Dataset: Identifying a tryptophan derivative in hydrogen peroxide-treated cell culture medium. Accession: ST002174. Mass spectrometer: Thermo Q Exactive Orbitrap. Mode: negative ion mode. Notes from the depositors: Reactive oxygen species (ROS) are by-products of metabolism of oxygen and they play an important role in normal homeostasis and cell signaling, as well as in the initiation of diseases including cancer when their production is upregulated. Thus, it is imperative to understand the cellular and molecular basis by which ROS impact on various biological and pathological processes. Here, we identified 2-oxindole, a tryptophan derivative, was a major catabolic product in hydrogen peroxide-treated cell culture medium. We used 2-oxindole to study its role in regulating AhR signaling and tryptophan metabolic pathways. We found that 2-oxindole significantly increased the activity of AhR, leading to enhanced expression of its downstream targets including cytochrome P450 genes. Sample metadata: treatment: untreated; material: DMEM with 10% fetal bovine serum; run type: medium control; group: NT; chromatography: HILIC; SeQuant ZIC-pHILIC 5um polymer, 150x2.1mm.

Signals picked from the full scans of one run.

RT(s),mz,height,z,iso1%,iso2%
693,558.0659,9.6e4,-,-,-
693,560.0593,7.9e4,-,-,-
693,322.0366,7.1e4,-,-,-
693,159.0289,4.2e4,-,-,-
693,152.9261,3.7e4,-,-,-
693,241.0118,3.5e4,-,-,-
693,136.9611,3.4e4,-,-,-
693,122.0845,3.2e4,-,-,-
694,134.0357,1.6e5,-,-,-
694,279.0270,2.8e4,-,-,-
694,131.0830,2.4e4,-,-,-
696,132.0022,1.1e5,-,-,-
696,96.9837,4.5e4,-,-,-
696,173.0819,3.1e4,-,-,-
697,136.0363,1.9e5,-,-,-
697,132.9989,1.4e5,-,-,-
697,94.9630,6.9e4,-,-,-
697,137.0111,6.9e4,-,-,-
699,132.0568,1.3e5,1,14,-
699,80.9641,1.2e5,-,-,-
699,316.0934,1.2e5,-,-,-
699,247.0392,1.0e5,-,-,-
699,315.0964,9.0e4,-,-,-
699,135.0392,7.8e4,-,-,-
699,119.0160,6.4e4,-,-,-
699,320.1068,4.8e4,-,-,-
699,119.0291,4.5e4,-,-,-
699,309.0960,3.3e4,-,-,-
699,338.0755,2.6e4,-,-,-
700,155.0083,1.3e5,-,-,-
700,211.0008,1.3e5,-,-,-
700,154.0112,1.0e5,-,-,-
700,115.0156,1.0e5,-,-,-
700,114.0186,9.6e4,-,-,-
700,94.9962,7.6e4,-,-,-
700,354.0727,6.4e4,-,-,-
700,111.0553,4.7e4,-,-,-
700,159.0217,4.6e4,-,-,-
700,288.0468,3.7e4,-,-,-
700,189.0398,3.6e4,-,-,-
